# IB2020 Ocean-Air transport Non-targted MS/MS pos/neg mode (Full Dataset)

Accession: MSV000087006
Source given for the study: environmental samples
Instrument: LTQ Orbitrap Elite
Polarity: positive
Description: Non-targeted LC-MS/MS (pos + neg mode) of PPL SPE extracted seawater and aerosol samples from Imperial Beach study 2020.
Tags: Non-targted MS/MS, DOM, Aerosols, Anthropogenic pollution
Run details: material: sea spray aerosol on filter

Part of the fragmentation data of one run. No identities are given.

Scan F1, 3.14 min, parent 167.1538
167.059(41);
167.072(43);
167.117(6);
167.154(100)

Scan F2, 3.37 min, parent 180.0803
179.071(1);
179.154(3);
180.066(17);
180.080(100);
180.101(17);
180.137(13);
180.156(5)

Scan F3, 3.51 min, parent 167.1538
166.053(1);
166.065(2);
167.060(17);
167.073(41);
167.116(3);
167.154(100)

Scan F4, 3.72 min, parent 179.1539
178.065(5);
179.036(2);
179.059(10);
179.071(16);
179.084(4);
179.154(100)

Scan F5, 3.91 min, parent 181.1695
180.080(2);
181.076(12);
181.086(6);
181.169(100)

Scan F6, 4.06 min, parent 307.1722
185.136(100);
186.139(6);
307.173(82)

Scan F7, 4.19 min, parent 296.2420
71.931(34);
97.972(26);
110.060(27);
121.065(47);
127.121(43);
160.074(27);
174.091(59);
176.071(48);
234.154(100);
236.090(27);
251.034(27);
260.128(44);
264.101(50);
264.196(30);
268.063(41);
268.099(78);
273.042(45);
278.080(28);
278.116(40);
278.140(57);
278.176(55);
291.053(86)

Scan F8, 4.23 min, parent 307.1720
185.136(100);
186.139(8);
307.172(75)

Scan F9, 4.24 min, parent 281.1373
89.059(2);
99.043(2);
121.064(2);
137.059(2);
159.080(3);
193.085(2);
201.127(2);
203.070(2);
203.104(3);
217.122(52);
219.137(13);
221.080(3);
221.117(55);
223.094(2);
235.098(3);
235.132(25);
245.117(10);
249.131(4);
263.092(3);
263.127(55);
263.176(2);
281.134(100)

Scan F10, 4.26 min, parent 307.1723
185.136(100);
186.139(8);
307.173(76)

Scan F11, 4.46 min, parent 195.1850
135.080(1);
135.116(1);
149.096(1);
153.090(1);
177.054(1);
177.090(2);
177.127(1);
195.185(100)

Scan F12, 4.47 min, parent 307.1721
185.136(100);
289.105(2);
307.175(88)

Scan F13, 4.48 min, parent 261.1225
96.080(3);
149.023(100);
243.097(2);
261.125(55)

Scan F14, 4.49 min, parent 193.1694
94.028(1);
133.101(1);
147.080(1);
147.116(1);
151.050(1);
151.075(1);
151.112(1);
165.054(1);
165.091(1);
175.075(1);
175.111(1);
193.169(100)

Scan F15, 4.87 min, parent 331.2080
330.196(2);
331.173(11);
331.207(100)

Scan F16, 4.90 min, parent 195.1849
121.064(1);
135.080(1);
135.116(1);
149.059(1);
149.096(1);
167.070(3);
177.054(2);
177.090(1);
177.127(1);
195.185(100)

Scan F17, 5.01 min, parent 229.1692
127.123(1);
187.075(1);
201.054(1);
201.090(1);
211.074(1);
229.169(100)

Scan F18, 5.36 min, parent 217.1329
96.080(3);
105.033(100);
114.091(2);
171.080(2);
175.075(3);
189.091(3);
199.075(6);
217.134(64)

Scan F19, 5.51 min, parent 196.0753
168.056(1);
178.057(1);
196.075(100)

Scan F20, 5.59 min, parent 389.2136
343.208(3);
389.211(100)

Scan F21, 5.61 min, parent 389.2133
343.208(3);
389.212(100)

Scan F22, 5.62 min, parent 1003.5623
67.973(1);
84.878(1);
156.019(1);
207.786(1);
221.765(1);
228.910(1);
286.793(1);
429.252(1);
435.214(2);
475.250(12);
493.260(27);
494.264(5);
533.290(21);
534.291(4);
551.301(32);
552.309(7);
591.331(4);
609.347(7);
753.464(1);
852.357(1);
950.690(1);
1003.561(100)

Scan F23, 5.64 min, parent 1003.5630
435.220(3);
475.250(11);
493.260(28);
494.261(4);
533.291(19);
534.294(5);
551.302(32);
552.302(6);
591.333(8);
609.349(6);
1003.562(100)

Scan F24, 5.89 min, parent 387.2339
387.234(100)

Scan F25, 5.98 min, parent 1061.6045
475.246(6);
493.260(17);
494.266(5);
533.291(16);
534.294(7);
551.302(42);
552.304(11);
591.335(16);
592.339(4);
609.343(14);
610.347(6);
1061.603(100)

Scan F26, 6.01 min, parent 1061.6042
163.195(2);
378.990(2);
475.247(4);
493.260(21);
494.262(6);
533.291(19);
534.293(5);
551.302(41);
552.307(9);
591.332(14);
592.330(5);
609.343(15);
610.342(5);
649.370(2);
651.664(2);
667.382(3);
1061.603(100)

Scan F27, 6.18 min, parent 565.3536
184.073(10);
565.354(100)

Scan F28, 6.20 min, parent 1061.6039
475.249(9);
493.259(19);
494.262(5);
533.291(21);
534.291(6);
551.301(55);
552.305(14);
591.333(16);
592.331(5);
609.344(34);
610.344(12);
667.389(10);
1061.602(100)

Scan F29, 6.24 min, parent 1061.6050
61.946(2);
443.388(2);
451.551(2);
475.252(11);
493.260(25);
494.262(3);
495.831(2);
512.857(3);
533.292(27);
534.292(6);
549.276(2);
551.301(64);
552.306(14);
591.332(15);
592.333(4);
609.344(56);
610.349(11);
667.384(14);
668.384(4);
687.031(2);
858.257(3);
1061.604(100)

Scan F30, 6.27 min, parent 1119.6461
91.871(3);
130.164(3);
162.849(3);
238.830(3);
245.836(3);
493.262(10);
494.259(4);
531.167(3);
533.291(11);
551.301(44);
552.298(9);
591.331(16);
592.327(6);
593.831(3);
609.344(26);
610.342(11);
649.364(8);
667.376(8);
750.465(3);
751.087(3);
756.273(3);
1119.644(100)

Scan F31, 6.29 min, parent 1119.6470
57.942(5);
493.261(11);
494.269(5);
533.291(15);
534.296(8);
551.300(46);
552.305(22);
591.334(18);
592.332(12);
609.344(35);
610.350(18);
649.369(9);
667.383(6);
668.380(6);
1119.647(100)

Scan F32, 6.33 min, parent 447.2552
401.250(2);
447.253(100)

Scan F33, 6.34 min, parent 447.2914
401.250(100)

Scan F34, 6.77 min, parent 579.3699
578.358(11);
579.370(100)

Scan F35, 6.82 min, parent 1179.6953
73.931(4);
129.987(4);
171.209(4);
229.107(5);
284.689(4);
350.869(6);
375.274(4);
386.676(5);
493.250(4);
503.038(5);
551.300(16);
552.302(9);
553.307(7);
592.332(7);
593.340(4);
609.339(9);
610.351(16);
650.367(9);
668.385(5);
669.387(6);
839.274(5);
1179.693(100)

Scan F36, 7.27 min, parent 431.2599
431.260(100)

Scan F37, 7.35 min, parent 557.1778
351.141(80);
377.121(100);
525.184(21)

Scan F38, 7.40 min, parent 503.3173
503.317(100)

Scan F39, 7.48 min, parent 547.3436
547.249(15);
547.345(100)

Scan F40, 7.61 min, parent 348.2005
347.069(10);
347.213(3);
347.996(4);
348.091(100);
348.190(28);
348.223(14);
348.288(20);
348.325(6)

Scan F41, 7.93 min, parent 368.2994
71.022(36);
88.075(39);
91.053(30);
106.086(32);
119.084(38);
163.074(36);
176.116(34);
193.082(96);
225.107(35);
261.729(49);
272.253(37);
274.035(37);
305.171(74);
322.148(38);
324.158(39);
326.138(76);
350.107(40);
350.140(61);
350.175(52);
359.997(100)

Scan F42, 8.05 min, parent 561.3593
561.360(100)

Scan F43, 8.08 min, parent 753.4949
753.495(100)

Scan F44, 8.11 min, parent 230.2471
229.003(7);
229.083(5);
230.015(100);
230.072(7);
230.096(51)

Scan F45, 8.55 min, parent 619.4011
619.401(100)

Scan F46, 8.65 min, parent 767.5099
767.396(7);
767.509(100)

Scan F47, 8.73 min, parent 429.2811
429.281(100)

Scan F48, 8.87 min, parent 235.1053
111.053(23);
151.039(58);
152.042(3);
235.106(100)

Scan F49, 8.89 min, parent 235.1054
111.053(18);
151.039(46);
152.042(1);
235.106(100)

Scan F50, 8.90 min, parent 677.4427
152.025(1);
677.442(100)

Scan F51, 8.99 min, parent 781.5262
780.503(1);
781.525(100);
781.703(3)

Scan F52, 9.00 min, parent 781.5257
331.802(1);
781.525(100)

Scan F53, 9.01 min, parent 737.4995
737.499(100)

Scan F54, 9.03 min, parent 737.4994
737.500(100);
737.613(3);
737.662(3)

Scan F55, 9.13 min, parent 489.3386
488.326(40);
489.338(100)

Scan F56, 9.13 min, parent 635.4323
209.132(1);
251.178(1);
253.157(1);
515.356(1);
635.432(100)

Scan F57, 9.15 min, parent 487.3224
487.322(100)

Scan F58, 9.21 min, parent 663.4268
663.427(100)

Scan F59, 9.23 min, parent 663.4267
663.426(100)

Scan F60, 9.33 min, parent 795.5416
795.541(100);
795.669(3);
795.724(3)

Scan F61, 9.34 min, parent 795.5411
795.540(100);
795.669(3);
795.723(3)

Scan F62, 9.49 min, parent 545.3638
545.364(100)

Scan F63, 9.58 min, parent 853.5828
853.582(100)
